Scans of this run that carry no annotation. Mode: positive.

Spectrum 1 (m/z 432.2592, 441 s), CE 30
<pre>
m/z = 57.5066 | rel = 0.172
m/z = 80.5420 | rel = 0.157
m/z = 88.1119 | rel = 1.000
m/z = 91.1139 | rel = 0.186
m/z = 101.0603 | rel = 0.164
m/z = 105.2418 | rel = 0.187
</pre>

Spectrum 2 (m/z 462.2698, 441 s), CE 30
<pre>
m/z = 59.0602 | rel = 0.330
m/z = 86.0704 | rel = 0.358
m/z = 88.1120 | rel = 1.000
m/z = 102.1273 | rel = 0.552
m/z = 107.0699 | rel = 0.311
</pre>

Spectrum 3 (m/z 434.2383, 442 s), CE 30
<pre>
m/z = 74.0966 | rel = 0.485
m/z = 88.1120 | rel = 1.000
m/z = 97.0649 | rel = 0.369
m/z = 109.0649 | rel = 0.342
m/z = 222.0791 | rel = 0.314
</pre>

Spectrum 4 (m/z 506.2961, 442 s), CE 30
<pre>
m/z = 88.1120 | rel = 1.000
m/z = 99.0443 | rel = 0.457
m/z = 108.9811 | rel = 0.257
m/z = 113.8859 | rel = 0.278
m/z = 166.9763 | rel = 0.324
m/z = 228.1947 | rel = 0.410
m/z = 278.3252 | rel = 0.318
m/z = 293.8357 | rel = 0.416
m/z = 341.9013 | rel = 0.278
m/z = 477.7862 | rel = 0.382
</pre>

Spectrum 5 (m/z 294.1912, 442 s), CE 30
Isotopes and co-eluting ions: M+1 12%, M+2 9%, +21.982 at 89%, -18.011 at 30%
<pre>
m/z = 120.0375 | rel = 0.994
m/z = 160.2803 | rel = 0.958
m/z = 177.2524 | rel = 1.000
m/z = 242.9724 | rel = 0.958
</pre>

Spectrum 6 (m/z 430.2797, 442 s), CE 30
<pre>
m/z = 59.0603 | rel = 0.296
m/z = 88.1120 | rel = 1.000
m/z = 102.1278 | rel = 0.329
m/z = 111.0936 | rel = 0.305
</pre>

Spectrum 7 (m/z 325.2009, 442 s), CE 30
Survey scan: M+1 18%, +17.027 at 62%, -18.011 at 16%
<pre>
m/z = 55.5835 | rel = 0.783
m/z = 72.5601 | rel = 0.670
m/z = 75.2883 | rel = 0.694
m/z = 94.9517 | rel = 0.729
m/z = 101.4261 | rel = 0.690
m/z = 107.4936 | rel = 0.749
m/z = 115.8453 | rel = 0.693
m/z = 121.1016 | rel = 1.000
m/z = 167.5066 | rel = 0.712
</pre>

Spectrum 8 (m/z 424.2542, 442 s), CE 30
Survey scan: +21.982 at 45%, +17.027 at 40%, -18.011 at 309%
<pre>
m/z = 70.0886 | rel = 0.853
m/z = 102.0220 | rel = 0.858
m/z = 206.9615 | rel = 0.897
m/z = 313.0061 | rel = 1.000
</pre>

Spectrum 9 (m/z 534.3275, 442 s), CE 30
<pre>
m/z = 59.0604 | rel = 1.000
m/z = 88.1117 | rel = 0.870
m/z = 415.1167 | rel = 0.755
m/z = 505.1671 | rel = 0.732
</pre>

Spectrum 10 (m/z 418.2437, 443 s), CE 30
<pre>
m/z = 51.2749 | rel = 0.594
m/z = 88.1120 | rel = 1.000
m/z = 311.8600 | rel = 0.431
</pre>

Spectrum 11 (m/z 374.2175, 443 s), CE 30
<pre>
m/z = 59.0604 | rel = 0.305
m/z = 74.0964 | rel = 0.317
m/z = 88.1120 | rel = 1.000
m/z = 196.1749 | rel = 0.324
m/z = 248.8335 | rel = 0.281
</pre>

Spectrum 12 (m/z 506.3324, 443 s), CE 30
<pre>
m/z = 59.0604 | rel = 0.450
m/z = 88.1120 | rel = 1.000
m/z = 97.0646 | rel = 0.672
m/z = 178.8614 | rel = 0.292
m/z = 226.1834 | rel = 0.295
m/z = 287.1079 | rel = 0.343
m/z = 287.2602 | rel = 0.378
</pre>

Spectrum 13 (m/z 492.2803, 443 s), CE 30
<pre>
m/z = 59.0604 | rel = 0.994
m/z = 88.1116 | rel = 0.708
m/z = 101.0594 | rel = 0.662
m/z = 102.1280 | rel = 1.000
m/z = 111.0804 | rel = 0.608
m/z = 228.2233 | rel = 0.639
</pre>

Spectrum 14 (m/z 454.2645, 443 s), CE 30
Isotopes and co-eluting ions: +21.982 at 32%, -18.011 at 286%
<pre>
m/z = 65.6821 | rel = 0.596
m/z = 68.8090 | rel = 0.506
m/z = 88.1116 | rel = 1.000
m/z = 100.2157 | rel = 0.553
m/z = 121.1967 | rel = 0.505
m/z = 123.0808 | rel = 0.592
m/z = 123.6568 | rel = 0.531
m/z = 198.6838 | rel = 0.491
m/z = 311.5880 | rel = 0.582
m/z = 329.5430 | rel = 0.542
</pre>

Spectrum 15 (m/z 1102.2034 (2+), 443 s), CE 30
<pre>
m/z = 166.1594 | rel = 0.329
m/z = 285.1825 | rel = 0.110
m/z = 357.4227 | rel = 0.066
m/z = 363.8062 | rel = 0.075
m/z = 385.2697 | rel = 0.115
m/z = 1049.4307 | rel = 0.082
m/z = 1083.7194 | rel = 0.577
m/z = 1084.2181 | rel = 1.000
m/z = 1084.7058 | rel = 0.587
m/z = 1085.2079 | rel = 0.084
m/z = 1109.7748 | rel = 0.072
m/z = 1254.6304 | rel = 0.084
m/z = 2001.2891 | rel = 0.094
m/z = 2002.2882 | rel = 0.105
</pre>

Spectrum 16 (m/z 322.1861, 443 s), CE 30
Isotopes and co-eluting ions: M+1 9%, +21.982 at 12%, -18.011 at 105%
<pre>
m/z = 57.0336 | rel = 0.924
m/z = 152.9728 | rel = 1.000
m/z = 214.9392 | rel = 0.891
m/z = 280.2647 | rel = 0.812
</pre>

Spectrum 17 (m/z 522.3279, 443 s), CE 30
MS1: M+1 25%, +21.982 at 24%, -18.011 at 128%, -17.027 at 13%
<pre>
m/z = 88.1121 | rel = 0.843
m/z = 99.0437 | rel = 1.000
m/z = 336.1909 | rel = 0.647
m/z = 401.1994 | rel = 0.591
m/z = 408.9702 | rel = 0.561
m/z = 497.0874 | rel = 0.582
</pre>

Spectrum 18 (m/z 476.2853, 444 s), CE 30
<pre>
m/z = 59.0603 | rel = 1.000
m/z = 88.1123 | rel = 0.991
m/z = 102.1272 | rel = 0.577
m/z = 111.8817 | rel = 0.619
m/z = 154.0703 | rel = 0.530
m/z = 192.9068 | rel = 0.559
m/z = 403.9829 | rel = 0.599
</pre>

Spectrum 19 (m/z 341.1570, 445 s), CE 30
<pre>
m/z = 51.7866 | rel = 0.875
m/z = 72.3177 | rel = 0.785
m/z = 79.8960 | rel = 0.739
m/z = 149.4391 | rel = 0.771
m/z = 341.1577 | rel = 1.000
</pre>

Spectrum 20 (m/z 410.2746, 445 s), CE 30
<pre>
m/z = 55.6704 | rel = 0.562
m/z = 58.2866 | rel = 0.521
m/z = 80.8204 | rel = 0.543
m/z = 85.4024 | rel = 0.535
m/z = 85.7179 | rel = 0.536
m/z = 91.2141 | rel = 0.479
m/z = 97.0649 | rel = 1.000
m/z = 107.4011 | rel = 0.643
m/z = 123.0806 | rel = 0.640
m/z = 152.3400 | rel = 0.585
</pre>

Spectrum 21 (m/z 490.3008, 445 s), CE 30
<pre>
m/z = 59.0604 | rel = 0.759
m/z = 60.0429 | rel = 0.385
m/z = 88.1121 | rel = 1.000
m/z = 88.9177 | rel = 0.405
m/z = 100.1120 | rel = 0.361
m/z = 102.1282 | rel = 0.382
</pre>

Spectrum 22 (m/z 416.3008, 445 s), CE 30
<pre>
m/z = 88.1121 | rel = 1.000
m/z = 119.0859 | rel = 0.256
m/z = 138.8771 | rel = 0.242
m/z = 250.1092 | rel = 0.250
</pre>

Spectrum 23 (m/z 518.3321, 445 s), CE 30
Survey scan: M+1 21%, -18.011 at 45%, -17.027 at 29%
<pre>
m/z = 59.0602 | rel = 0.536
m/z = 74.0965 | rel = 0.362
m/z = 88.1119 | rel = 1.000
m/z = 101.9451 | rel = 0.344
</pre>

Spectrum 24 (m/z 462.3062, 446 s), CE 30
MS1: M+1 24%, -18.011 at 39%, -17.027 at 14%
<pre>
m/z = 88.1120 | rel = 1.000
m/z = 97.0654 | rel = 0.316
m/z = 102.1274 | rel = 0.397
m/z = 115.0754 | rel = 0.365
</pre>

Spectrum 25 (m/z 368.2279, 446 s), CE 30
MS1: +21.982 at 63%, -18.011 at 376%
<pre>
m/z = 64.0713 | rel = 0.789
m/z = 307.8365 | rel = 0.845
m/z = 364.0102 | rel = 1.000
</pre>

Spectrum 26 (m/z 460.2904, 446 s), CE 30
<pre>
m/z = 59.0602 | rel = 0.446
m/z = 60.9835 | rel = 0.343
m/z = 88.1119 | rel = 0.698
m/z = 97.0646 | rel = 0.409
m/z = 102.1273 | rel = 0.471
m/z = 119.0856 | rel = 0.649
m/z = 159.0657 | rel = 1.000
m/z = 193.9563 | rel = 0.307
m/z = 297.9322 | rel = 0.334
m/z = 383.3142 | rel = 0.661
</pre>

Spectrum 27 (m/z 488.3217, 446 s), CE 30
<pre>
m/z = 59.0602 | rel = 0.456
m/z = 59.9027 | rel = 0.268
m/z = 88.1121 | rel = 1.000
m/z = 99.0434 | rel = 0.252
m/z = 102.1271 | rel = 0.356
m/z = 171.2111 | rel = 0.293
m/z = 213.7490 | rel = 0.330
</pre>

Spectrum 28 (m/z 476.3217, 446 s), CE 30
<pre>
m/z = 59.0603 | rel = 0.640
m/z = 69.9558 | rel = 0.521
m/z = 88.1121 | rel = 1.000
m/z = 185.3669 | rel = 0.518
</pre>

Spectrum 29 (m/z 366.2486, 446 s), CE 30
<pre>
m/z = 77.0818 | rel = 0.201
m/z = 250.8427 | rel = 0.155
m/z = 284.2954 | rel = 1.000
</pre>

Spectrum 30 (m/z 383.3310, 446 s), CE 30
<pre>
m/z = 53.0535 | rel = 0.207
m/z = 98.0303 | rel = 0.183
m/z = 224.2286 | rel = 0.205
m/z = 383.3306 | rel = 1.000
</pre>

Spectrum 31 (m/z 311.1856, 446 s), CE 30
<pre>
m/z = 66.0841 | rel = 0.830
m/z = 74.0766 | rel = 0.812
m/z = 95.9142 | rel = 0.729
m/z = 254.8833 | rel = 1.000
</pre>

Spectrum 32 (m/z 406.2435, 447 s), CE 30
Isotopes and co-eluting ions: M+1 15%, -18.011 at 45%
<pre>
m/z = 88.1117 | rel = 1.000
m/z = 97.0647 | rel = 0.711
m/z = 114.9724 | rel = 0.518
</pre>

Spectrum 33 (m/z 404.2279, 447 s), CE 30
<pre>
m/z = 51.5127 | rel = 0.226
m/z = 74.0963 | rel = 0.252
m/z = 84.3234 | rel = 0.235
m/z = 88.1121 | rel = 1.000
m/z = 123.0799 | rel = 0.284
m/z = 150.2257 | rel = 0.283
m/z = 159.7607 | rel = 0.247
</pre>

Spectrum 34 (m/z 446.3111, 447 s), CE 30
<pre>
m/z = 88.1118 | rel = 1.000
m/z = 99.1568 | rel = 0.203
m/z = 140.7681 | rel = 0.189
m/z = 182.4867 | rel = 0.226
m/z = 207.7097 | rel = 0.213
m/z = 289.2566 | rel = 0.191
m/z = 296.6323 | rel = 0.261
</pre>

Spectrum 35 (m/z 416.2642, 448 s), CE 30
<pre>
m/z = 83.4870 | rel = 0.294
m/z = 88.1120 | rel = 1.000
m/z = 177.1990 | rel = 0.255
m/z = 199.5682 | rel = 0.272
</pre>

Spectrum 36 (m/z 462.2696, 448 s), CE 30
<pre>
m/z = 65.0803 | rel = 0.359
m/z = 83.9996 | rel = 0.322
m/z = 88.1119 | rel = 1.000
m/z = 92.0652 | rel = 0.300
m/z = 99.0442 | rel = 0.538
m/z = 102.1279 | rel = 0.562
</pre>

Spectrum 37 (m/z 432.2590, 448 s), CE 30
<pre>
m/z = 59.0603 | rel = 0.170
m/z = 84.7607 | rel = 0.126
m/z = 88.1118 | rel = 1.000
m/z = 102.1276 | rel = 0.172
m/z = 215.3996 | rel = 0.138
</pre>

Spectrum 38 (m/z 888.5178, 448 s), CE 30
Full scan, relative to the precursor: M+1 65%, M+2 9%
<pre>
m/z = 111.0445 | rel = 0.074
m/z = 119.0854 | rel = 1.000
m/z = 133.0651 | rel = 0.150
m/z = 184.0735 | rel = 0.122
m/z = 263.1293 | rel = 0.147
m/z = 279.1232 | rel = 0.244
m/z = 363.1736 | rel = 0.166
m/z = 546.3420 | rel = 0.069
m/z = 716.4863 | rel = 0.068
m/z = 739.7485 | rel = 0.063
</pre>

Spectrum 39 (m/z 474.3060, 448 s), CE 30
<pre>
m/z = 59.0602 | rel = 0.366
m/z = 80.8478 | rel = 0.287
m/z = 88.1120 | rel = 1.000
m/z = 94.6791 | rel = 0.254
m/z = 103.3712 | rel = 0.243
m/z = 123.5698 | rel = 0.263
m/z = 139.6703 | rel = 0.294
</pre>

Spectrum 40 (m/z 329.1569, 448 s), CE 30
<pre>
m/z = 54.2019 | rel = 0.927
m/z = 77.8778 | rel = 0.874
m/z = 172.1366 | rel = 0.875
m/z = 186.2977 | rel = 1.000
</pre>

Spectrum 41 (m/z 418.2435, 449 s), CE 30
<pre>
m/z = 77.0801 | rel = 0.312
m/z = 88.1120 | rel = 1.000
m/z = 123.0797 | rel = 0.385
m/z = 155.0710 | rel = 0.432
m/z = 199.9646 | rel = 0.406
</pre>

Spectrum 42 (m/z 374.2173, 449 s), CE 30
<pre>
m/z = 54.2814 | rel = 0.277
m/z = 74.0963 | rel = 0.471
m/z = 75.3136 | rel = 0.258
m/z = 88.1121 | rel = 1.000
m/z = 89.5057 | rel = 0.237
m/z = 90.7069 | rel = 0.227
m/z = 90.7691 | rel = 0.266
m/z = 193.4704 | rel = 0.261
m/z = 284.4162 | rel = 0.267
</pre>

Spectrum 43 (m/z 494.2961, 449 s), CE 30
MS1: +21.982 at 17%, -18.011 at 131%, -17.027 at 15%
<pre>
m/z = 59.0602 | rel = 1.000
m/z = 123.0805 | rel = 0.933
m/z = 245.7686 | rel = 0.764
m/z = 319.0226 | rel = 0.661
m/z = 349.0865 | rel = 0.762
m/z = 387.3216 | rel = 0.687
m/z = 393.3322 | rel = 0.769
m/z = 408.7190 | rel = 0.732
</pre>

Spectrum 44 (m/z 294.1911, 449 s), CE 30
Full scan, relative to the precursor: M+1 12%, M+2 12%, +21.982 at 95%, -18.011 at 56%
<pre>
m/z = 77.1281 | rel = 0.820
m/z = 93.6070 | rel = 0.812
m/z = 111.6180 | rel = 1.000
m/z = 112.8227 | rel = 0.817
m/z = 139.7846 | rel = 0.854
m/z = 280.0677 | rel = 0.885
</pre>

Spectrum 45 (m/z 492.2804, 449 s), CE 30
<pre>
m/z = 59.0605 | rel = 0.428
m/z = 88.1121 | rel = 0.701
m/z = 99.0446 | rel = 0.408
m/z = 102.1279 | rel = 1.000
m/z = 114.0337 | rel = 0.300
m/z = 114.9791 | rel = 0.342
m/z = 349.3197 | rel = 0.318
m/z = 420.4182 | rel = 0.439
m/z = 465.0749 | rel = 0.305
</pre>

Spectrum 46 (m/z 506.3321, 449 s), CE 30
<pre>
m/z = 69.7539 | rel = 0.189
m/z = 86.5746 | rel = 0.226
m/z = 88.1119 | rel = 1.000
m/z = 97.0647 | rel = 0.400
m/z = 109.1023 | rel = 0.200
m/z = 170.6069 | rel = 0.230
</pre>

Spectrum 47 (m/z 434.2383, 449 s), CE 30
<pre>
m/z = 74.0963 | rel = 0.908
m/z = 88.1120 | rel = 1.000
m/z = 179.8967 | rel = 0.412
m/z = 301.3172 | rel = 0.503
</pre>

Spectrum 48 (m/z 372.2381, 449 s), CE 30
<pre>
m/z = 56.7401 | rel = 0.022
m/z = 88.1119 | rel = 0.091
m/z = 119.2473 | rel = 0.023
m/z = 133.0758 | rel = 1.000
m/z = 134.0796 | rel = 0.414
</pre>

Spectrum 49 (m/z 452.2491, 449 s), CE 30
<pre>
m/z = 88.1117 | rel = 0.998
m/z = 89.0596 | rel = 1.000
m/z = 176.8121 | rel = 0.748
m/z = 239.1491 | rel = 0.773
</pre>

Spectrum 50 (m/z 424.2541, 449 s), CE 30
<pre>
m/z = 59.0603 | rel = 0.948
m/z = 103.9597 | rel = 1.000
m/z = 165.1069 | rel = 0.949
m/z = 224.8446 | rel = 0.925
m/z = 239.1489 | rel = 0.927
m/z = 334.8859 | rel = 0.855
m/z = 422.0003 | rel = 0.847
</pre>

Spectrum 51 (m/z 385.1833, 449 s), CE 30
<pre>
m/z = 76.9149 | rel = 0.464
m/z = 88.1120 | rel = 1.000
m/z = 97.0642 | rel = 0.728
m/z = 109.0647 | rel = 0.710
m/z = 189.8414 | rel = 0.544
m/z = 193.9918 | rel = 0.581
</pre>

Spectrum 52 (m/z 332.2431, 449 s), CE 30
<pre>
m/z = 88.1118 | rel = 1.000
m/z = 111.9956 | rel = 0.466
m/z = 169.0872 | rel = 0.514
m/z = 262.9865 | rel = 0.490
</pre>

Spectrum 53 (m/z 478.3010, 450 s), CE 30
<pre>
m/z = 59.0604 | rel = 0.093
m/z = 88.1119 | rel = 1.000
m/z = 99.0442 | rel = 0.092
m/z = 123.0801 | rel = 0.089
</pre>

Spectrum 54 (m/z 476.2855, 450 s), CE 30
<pre>
m/z = 59.0606 | rel = 0.450
m/z = 88.1119 | rel = 1.000
m/z = 99.0441 | rel = 0.523
m/z = 117.0461 | rel = 0.329
m/z = 123.0814 | rel = 0.368
m/z = 313.9686 | rel = 0.383
m/z = 350.0261 | rel = 0.370
m/z = 374.9444 | rel = 0.364
m/z = 395.6760 | rel = 0.475
</pre>

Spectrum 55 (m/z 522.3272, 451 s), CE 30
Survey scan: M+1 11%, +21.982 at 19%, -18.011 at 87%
<pre>
m/z = 62.1519 | rel = 0.500
m/z = 88.1120 | rel = 1.000
m/z = 145.8576 | rel = 0.514
m/z = 201.3810 | rel = 0.544
</pre>

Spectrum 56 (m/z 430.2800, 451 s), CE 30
<pre>
m/z = 88.1120 | rel = 1.000
m/z = 102.1270 | rel = 0.286
m/z = 224.7765 | rel = 0.296
m/z = 294.0227 | rel = 0.244
m/z = 401.3842 | rel = 0.251
</pre>

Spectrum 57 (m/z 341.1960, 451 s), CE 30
<pre>
m/z = 67.5894 | rel = 1.000
m/z = 68.8257 | rel = 0.825
m/z = 101.8122 | rel = 0.900
m/z = 103.6252 | rel = 0.916
m/z = 260.6196 | rel = 0.887
</pre>

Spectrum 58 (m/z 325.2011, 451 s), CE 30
<pre>
m/z = 121.1012 | rel = 0.691
m/z = 123.0806 | rel = 1.000
m/z = 232.1846 | rel = 0.618
</pre>

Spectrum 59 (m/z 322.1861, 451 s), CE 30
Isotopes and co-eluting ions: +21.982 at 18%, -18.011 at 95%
<pre>
m/z = 53.2159 | rel = 0.833
m/z = 59.1301 | rel = 0.754
m/z = 117.9634 | rel = 1.000
m/z = 221.7156 | rel = 0.905
m/z = 239.4946 | rel = 0.805
</pre>

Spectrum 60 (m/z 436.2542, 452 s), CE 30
<pre>
m/z = 57.0353 | rel = 0.099
m/z = 136.0531 | rel = 0.087
m/z = 149.0233 | rel = 1.000
m/z = 167.0336 | rel = 0.179
m/z = 356.6663 | rel = 0.086
m/z = 356.7257 | rel = 0.098
</pre>

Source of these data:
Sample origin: Caenorhabditis elegans
Instrument: Thermo Orbitrap ID-X Tribrid
Time: day 1 adult
Material: whole worms (day 1 adults)
Method: positive mode lipidomics, C18
Genotype: osm-8(dr170) mutant
Medium: NGM plates with OP50, 51 mM NaCl
Run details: sample source: C.Elegans tissue
Study: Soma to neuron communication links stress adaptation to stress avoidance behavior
